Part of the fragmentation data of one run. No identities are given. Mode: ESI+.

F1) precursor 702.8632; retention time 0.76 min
90.9771:43 158.9640:52 226.9514:100 294.9383:6 362.9261:21 430.9128:6

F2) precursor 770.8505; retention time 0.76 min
90.9771:38 158.9640:53 226.9514:100 294.9379:4 362.9261:23 430.9136:12

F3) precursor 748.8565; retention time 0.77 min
90.9771:84 158.9641:57 204.9566:16 226.9514:100 272.9442:57 340.9328:12 362.9259:7 408.9186:23

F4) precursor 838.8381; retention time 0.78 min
90.9771:29 158.9641:42 226.9514:100 294.9385:5 362.9257:25 430.9128:22

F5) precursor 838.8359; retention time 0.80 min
90.9772:30 158.9641:44 226.9515:100 294.9380:8 362.9263:29 430.9136:19

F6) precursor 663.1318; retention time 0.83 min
347.0946:5 365.1071:6 429.0955:17 451.0694:16 497.0853:14 527.1585:100

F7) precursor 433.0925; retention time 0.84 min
80.9484:36 82.9456:16 90.9772:5 104.9931:9 147.0037:9 189.0124:5 207.0246:14 267.0187:6 267.0449:51 267.0717:5 306.6693:6 306.7001:10 306.7288:6 313.0389:7 365.1055:100

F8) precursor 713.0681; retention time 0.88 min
88.0641:22 90.0614:7 177.0435:79 179.0405:96 181.0374:23 230.0475:7 232.0439:11 283.0501:39 285.0470:100 287.0438:54 289.0411:8 306.6966:6 306.7304:5 336.0536:15 338.0500:52 340.0468:43 342.0453:10

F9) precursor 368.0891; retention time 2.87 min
140.1816:5 185.0005:6 205.0586:13 211.0177:5 240.9911:8 259.1153:7 281.0575:14 283.0309:5 283.0740:39 295.2917:4 297.0536:18 299.0687:83 301.0841:55 317.0791:11 327.0630:100 341.3963:5 345.0739:88 368.0857:9

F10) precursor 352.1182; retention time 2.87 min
84.9602:30 283.0961:29 301.1070:86 311.0914:23 319.1171:17 329.1017:100 347.1121:16

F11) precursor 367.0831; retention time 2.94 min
90.9770:9 211.9875:6 227.9829:11 241.9974:6 243.9779:4 267.0059:6 268.0506:7 282.0293:37 283.0002:14 285.0176:4 286.0247:6 297.0523:6 298.0627:8 300.0400:7 303.0633:8 312.0407:19 326.0558:71 343.8786:5 344.0665:100 367.0828:5

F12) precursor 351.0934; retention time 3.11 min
90.9771:51 283.1052:100 305.0872:44

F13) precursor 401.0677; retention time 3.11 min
149.0421:5 165.9702:6 179.9865:7 231.0349:5 239.9812:5 240.9905:10 268.9846:5 286.0393:24 288.0184:15 289.0264:12 304.0160:7 304.0502:16 314.0349:90 316.0129:33 317.0211:5 318.0291:31 319.3764:5 332.0457:28 360.0398:66 378.0508:100

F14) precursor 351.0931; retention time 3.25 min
90.9772:100 283.1053:76 305.0869:35

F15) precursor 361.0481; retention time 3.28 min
333.0529:100 361.0478:12

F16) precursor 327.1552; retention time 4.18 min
98.9846:100 130.0497:4 174.9921:19 179.0704:9 264.0866:22

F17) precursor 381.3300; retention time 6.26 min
113.0172:1 129.0480:14 131.0274:1 145.0428:16 147.0227:1 279.0045:1 306.6850:2 314.7826:1 345.2723:1 347.2881:2 363.3192:9 365.2987:3 381.3294:100

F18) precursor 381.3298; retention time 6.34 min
95.0163:1 113.0164:1 129.0479:12 131.0275:1 145.0427:15 147.0222:1 236.7787:1 347.2876:3 363.3190:7 365.2967:4 381.3293:100

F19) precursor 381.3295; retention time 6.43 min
113.0169:1 129.0480:13 131.0272:2 145.0428:15 147.0221:1 347.2884:3 363.3182:6 365.2985:3 381.3294:100

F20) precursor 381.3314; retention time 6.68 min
80.9486:1 113.0166:1 129.0479:14 131.0273:3 143.0975:1 145.0428:15 147.0216:1 214.1998:1 273.2171:1 302.2198:6 340.3565:2 347.2873:2 363.3188:6 365.3007:4 381.3294:100

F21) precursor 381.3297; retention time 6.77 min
119.8825:1 129.0479:10 131.0275:1 145.0428:14 188.0921:1 302.2189:2 318.2389:1 340.3563:4 346.0398:1 347.2883:3 354.9188:1 363.3196:6 365.2988:4 381.3294:100

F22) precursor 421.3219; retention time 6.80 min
80.9483:5 85.1017:55 86.1050:22 149.0233:100 150.0265:71 151.0280:34 167.0349:4 235.7440:4 274.2224:5 306.6776:10 306.7106:12 306.7383:5

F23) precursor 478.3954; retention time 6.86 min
80.9488:4 85.1018:17 149.0233:100 150.0788:4 163.0759:11 197.0679:4 299.3408:4 306.6773:7 306.7079:9 306.7375:8 395.1282:4

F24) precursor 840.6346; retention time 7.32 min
85.1017:14 141.1638:4 149.0233:100 167.0338:25 307.1902:4

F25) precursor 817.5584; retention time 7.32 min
189.0152:6 329.1729:12 371.2191:59 469.3287:100

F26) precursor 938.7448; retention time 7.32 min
85.1017:11 149.0233:100 167.0338:25 307.1899:7 447.3444:5

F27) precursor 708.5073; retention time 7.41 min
84.9938:4 95.0858:5 127.1718:5 307.9792:5 327.0772:13 383.1415:29 400.3986:5 439.2029:61 495.2656:100 551.3275:58 607.3925:63 620.1602:6 663.4520:48 696.9025:5

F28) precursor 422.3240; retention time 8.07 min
85.1018:61 86.1050:35 87.1083:5 149.0234:100 150.0267:46 151.0283:35 152.0312:15 169.0386:4 306.6994:4 306.7277:5

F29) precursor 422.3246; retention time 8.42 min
85.1017:47 86.1050:30 87.1082:4 149.0233:86 150.0266:100 151.0282:89 152.0310:32

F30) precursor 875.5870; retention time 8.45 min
441.2959:11 442.2990:13 443.3036:7 455.3130:8 456.3178:15 457.2703:100 457.3174:5 543.5330:4

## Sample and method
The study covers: Streptomyces, Micromonospora, Actinomadura, Verrucosispora
Instrument: Q Exactive
This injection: time: 7 days; method: Q Exactive, C18, positive mode; extract: ethyl acetate; medium: medium A1; strain: PTE-038; material: bacterial culture crude extract
Data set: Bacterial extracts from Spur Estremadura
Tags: Spur Estremadura, Bacteria, Marine bacteria
